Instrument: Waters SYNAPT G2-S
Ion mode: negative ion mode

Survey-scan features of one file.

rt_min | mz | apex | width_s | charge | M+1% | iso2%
4.64 | 393.890 | 1.7e2 | 11 | - | - | -
4.64 | 770.774 | 1.7e2 | 11 | - | - | -
4.66 | 656.882 | 8.8e2 | 89 | - | - | -
4.66 | 512.852 | 5.4e2 | 6 | - | - | -
4.66 | 716.815 | 2.5e2 | 7 | - | - | -
4.66 | 89.025 | 2.4e2 | 48 | - | - | -
4.66 | 241.882 | 2.1e2 | 9 | - | - | -
4.66 | 465.847 | 2.0e2 | 11 | - | - | -
4.66 | 682.801 | 2.0e2 | 7 | - | - | -
4.68 | 322.905 | 4.0e2 | 15 | - | - | -
4.68 | 421.810 | 3.4e2 | 17 | - | - | -
4.68 | 311.933 | 2.6e2 | 62 | - | - | -
4.68 | 656.835 | 2.1e2 | 16 | - | - | -
4.68 | 236.870 | 2.1e2 | 10 | - | - | -
4.68 | 796.777 | 1.9e2 | 8 | - | - | -
4.68 | 530.866 | 1.8e2 | 10 | - | - | -
4.68 | 524.846 | 1.7e2 | 11 | - | - | -
4.70 | 290.888 | 2.8e2 | 15 | - | - | -
4.71 | 644.849 | 3.1e2 | 15 | - | - | -
4.71 | 482.853 | 2.6e2 | 8 | - | - | -
4.71 | 562.896 | 2.3e2 | 25 | - | - | -
4.71 | 262.853 | 2.1e2 | 19 | - | - | -
4.71 | 226.966 | 2.1e2 | 10 | - | - | -
4.71 | 792.855 | 1.9e2 | 11 | - | - | -
4.73 | 724.867 | 4.9e2 | 10 | - | - | -
4.73 | 254.907 | 3.6e2 | 18 | - | - | -
4.73 | 162.956 | 2.8e2 | 66 | - | - | -
4.73 | 488.893 | 2.8e2 | 33 | - | - | -
4.73 | 248.901 | 2.5e2 | 32 | - | - | -
4.73 | 358.933 | 2.4e2 | 6 | - | - | -
4.73 | 626.872 | 2.3e2 | 17 | - | - | -
4.73 | 612.811 | 2.2e2 | 31 | - | - | -
4.73 | 323.854 | 2.0e2 | 16 | - | - | -
4.73 | 362.851 | 2.0e2 | 9 | - | - | -
4.73 | 492.811 | 1.8e2 | 8 | - | - | -
4.75 | 430.837 | 4.7e2 | 32 | - | - | -
4.75 | 186.989 | 4.1e2 | 9 | - | - | -
4.75 | 507.807 | 3.2e2 | 16 | - | - | -
4.75 | 497.820 | 2.9e2 | 12 | - | - | -
4.75 | 576.824 | 2.8e2 | 3 | - | - | -
4.75 | 417.843 | 2.6e2 | 7 | - | - | -
4.75 | 332.879 | 2.1e2 | 16 | - | - | -
4.75 | 594.873 | 1.8e2 | 6 | - | - | -
4.75 | 158.893 | 1.8e2 | 13 | - | - | -
4.75 | 556.875 | 1.7e2 | 8 | - | - | -
4.75 | 874.770 | 1.6e2 | 10 | - | - | -
4.76 | 218.982 | 3.8e2 | 46 | - | - | -
4.76 | 602.824 | 3.4e2 | 22 | - | - | -
4.76 | 244.881 | 3.0e2 | 12 | - | - | -
4.76 | 702.781 | 3.0e2 | 15 | - | - | -
4.76 | 166.925 | 2.4e2 | 12 | - | - | -
4.76 | 750.790 | 2.3e2 | 10 | - | - | -
4.76 | 385.869 | 2.3e2 | 11 | - | - | -
4.76 | 454.926 | 1.7e2 | 14 | - | - | -
4.79 | 232.915 | 2.9e2 | 42 | - | - | -
4.79 | 598.849 | 1.9e2 | 14 | - | - | -
4.81 | 290.885 | 2.8e2 | 9 | - | - | -
4.81 | 324.862 | 2.4e2 | 66 | - | - | -
4.81 | 550.846 | 2.2e2 | 10 | - | - | -
4.81 | 354.925 | 1.9e2 | 5 | - | - | -
4.81 | 630.884 | 1.7e2 | 10 | - | - | -
4.83 | 272.880 | 4.7e2 | 11 | - | - | -
4.83 | 660.860 | 4.6e2 | 51 | - | - | -
4.83 | 256.913 | 3.6e2 | 14 | - | - | -
4.83 | 206.898 | 3.0e2 | 22 | - | - | -
4.83 | 176.961 | 2.5e2 | 15 | - | - | -
4.83 | 460.839 | 2.3e2 | 15 | - | - | -
4.83 | 318.951 | 2.2e2 | 29 | - | - | -
4.83 | 587.860 | 2.2e2 | 10 | - | - | -
4.83 | 620.857 | 1.9e2 | 7 | - | - | -
4.83 | 572.850 | 1.8e2 | 10 | - | - | -
4.83 | 451.882 | 1.7e2 | 4 | - | - | -
4.84 | 654.842 | 7.5e2 | 66 | - | - | -
4.84 | 746.782 | 2.3e2 | 21 | - | - | -
4.84 | 292.890 | 2.2e2 | 56 | - | - | -
4.86 | 407.849 | 4.1e2 | 5 | - | - | -
4.86 | 618.826 | 4.0e2 | 62 | - | - | -
4.86 | 520.865 | 2.8e2 | 16 | - | - | -
4.86 | 864.820 | 2.2e2 | 8 | - | - | -
4.86 | 604.871 | 2.1e2 | 8 | - | - | -
4.86 | 329.875 | 1.9e2 | 13 | - | - | -
4.88 | 722.828 | 5.0e2 | 7 | - | - | -
4.88 | 580.838 | 4.7e2 | 23 | - | - | -
4.88 | 648.826 | 4.1e2 | 47 | - | - | -
4.88 | 512.856 | 3.4e2 | 6 | - | - | -
4.88 | 320.927 | 2.5e2 | 11 | - | - | -
4.88 | 365.886 | 2.2e2 | 47 | - | - | -
4.88 | 634.794 | 2.2e2 | 10 | - | - | -
4.90 | 132.927 | 3.3e2 | 15 | - | - | -
4.90 | 528.825 | 2.8e2 | 8 | - | - | -
4.90 | 351.251 | 2.4e2 | 19 | - | - | -
4.90 | 478.845 | 2.2e2 | 39 | - | - | -
4.90 | 468.895 | 2.1e2 | 20 | - | - | -
4.90 | 164.896 | 1.6e2 | 22 | - | - | -
4.91 | 372.900 | 3.6e2 | 94 | - | - | -
4.91 | 596.835 | 3.2e2 | 12 | - | - | -
4.91 | 258.915 | 2.8e2 | 14 | - | - | -
4.91 | 396.890 | 2.7e2 | 16 | - | - | -
4.91 | 724.765 | 2.4e2 | 8 | - | - | -
4.91 | 354.924 | 2.2e2 | 10 | - | - | -
